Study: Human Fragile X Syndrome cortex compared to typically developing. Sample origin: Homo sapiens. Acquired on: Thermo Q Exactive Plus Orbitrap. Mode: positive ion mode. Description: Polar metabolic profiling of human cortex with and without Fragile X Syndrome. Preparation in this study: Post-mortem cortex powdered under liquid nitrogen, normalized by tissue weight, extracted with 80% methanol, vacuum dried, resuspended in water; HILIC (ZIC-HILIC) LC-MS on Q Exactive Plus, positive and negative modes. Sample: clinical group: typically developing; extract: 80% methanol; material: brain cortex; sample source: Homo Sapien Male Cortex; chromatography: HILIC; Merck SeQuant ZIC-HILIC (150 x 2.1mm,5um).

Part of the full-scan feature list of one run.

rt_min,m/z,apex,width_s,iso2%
10.17,104.111,4.3e6,13,-
10.17,291.130,1.8e6,14,-
10.17,106.111,1.5e6,23,-
10.21,104.104,3.8e6,7,-
10.21,308.127,7.9e5,17,-
10.26,104.113,7.9e5,33,-
10.31,350.155,2.1e6,17,-
10.33,427.095,5.2e6,20,8
10.33,171.149,3.8e6,108,-
10.33,88.076,3.2e6,6,-
10.33,104.112,2.1e6,21,-
10.33,84.045,7.3e5,16,-
10.33,449.077,7.1e5,16,-
10.33,631.170,6.8e5,19,-
10.36,305.098,8.5e6,17,2
10.36,148.060,5.3e6,27,-
10.38,366.150,3.4e6,17,2
10.41,175.144,2.5e6,19,-
10.43,118.086,4.8e6,17,-
10.45,277.103,1.1e6,26,-
10.50,157.080,2.0e6,10,-
10.55,118.087,5.7e6,16,-
10.57,203.150,9.7e6,20,-
10.70,261.037,7.9e5,19,-
10.74,171.149,3.6e6,92,-
10.79,613.159,8.8e5,19,9
10.92,263.087,7.7e5,20,-
11.11,118.087,5.8e6,29,-
11.30,118.087,5.4e6,7,-
11.33,133.097,1.5e6,4,-
11.35,189.160,2.3e6,19,-
11.48,133.097,9.4e6,9,-
11.52,70.066,9.3e5,22,-
11.55,133.097,1.0e7,13,-
11.55,116.071,1.0e7,22,-
11.55,115.087,3.1e6,20,-
11.62,691.073,8.2e5,7,-
11.79,189.135,1.2e6,22,-
11.84,144.102,3.5e6,25,-
11.86,161.128,6.9e6,15,-
12.33,147.113,3.2e6,6,-
12.40,171.149,3.7e6,31,-
12.42,84.081,6.6e6,7,-
12.52,147.113,3.7e7,9,-
12.52,232.165,4.1e6,22,-
12.52,171.149,3.7e6,6,-
12.54,246.181,1.9e6,22,-
12.59,130.086,2.9e7,22,-
12.59,84.081,1.4e7,20,-
12.62,147.113,4.2e7,7,-
12.62,129.102,1.6e6,23,-
12.62,191.103,1.5e6,22,-
12.62,344.058,1.0e6,19,-
12.66,322.077,2.4e6,19,3
12.69,358.200,9.4e5,25,-
12.71,169.095,1.5e6,29,-
12.76,255.097,8.5e5,39,-
12.78,123.055,3.0e6,93,-
12.91,175.119,2.6e7,6,-
12.91,137.071,8.3e6,16,-
12.95,118.086,6.3e6,86,-
12.98,137.071,8.4e6,19,-
12.98,113.108,2.1e6,195,-
12.98,119.086,8.6e5,284,-
13.08,175.119,7.0e7,10,-
13.20,130.098,1.1e6,28,-
13.20,197.101,9.6e5,25,-
13.20,386.206,6.9e5,20,-
13.22,175.119,8.4e7,16,-
13.22,158.092,1.4e6,29,-
13.22,176.116,1.3e6,30,-
13.22,219.109,1.1e6,23,-
13.27,74.097,4.4e6,33,-
13.34,113.108,2.0e6,16,-
13.41,113.108,2.1e6,48,-
13.44,119.086,7.5e5,6,-
13.61,74.097,4.1e6,12,-
13.66,88.076,3.9e6,201,-
13.66,123.055,2.1e6,44,-
13.73,74.097,4.3e6,12,-
13.73,189.135,1.2e6,22,-
13.78,119.086,8.1e5,20,-
13.80,74.097,4.1e6,15,-
13.92,88.076,3.9e6,19,-
14.05,157.079,1.8e6,10,-
14.07,171.149,4.1e6,93,-
14.19,74.097,4.1e6,44,-
14.19,123.055,2.2e6,20,-
14.27,119.086,8.4e5,28,-
14.49,114.066,2.5e6,170,-
14.51,119.086,9.0e5,15,-
14.73,74.097,4.2e6,10,-
15.00,171.149,4.2e6,58,-
15.05,74.097,4.2e6,12,-
15.14,171.149,4.1e6,6,-
15.14,123.055,2.3e6,45,-
15.14,119.086,8.9e5,19,-
15.26,123.055,2.3e6,9,-
15.31,171.149,4.1e6,10,-
15.34,74.097,4.7e6,13,-
15.39,113.108,2.2e6,77,-
15.39,123.055,2.2e6,7,-
15.41,119.086,7.4e5,6,-
15.44,74.097,4.6e6,15,-
15.53,123.055,2.4e6,20,-
15.61,119.086,8.1e5,13,-
15.73,171.149,4.2e6,44,-
15.87,74.097,4.4e6,20,-
15.90,88.076,3.9e6,6,-
16.26,132.077,8.6e5,6,-
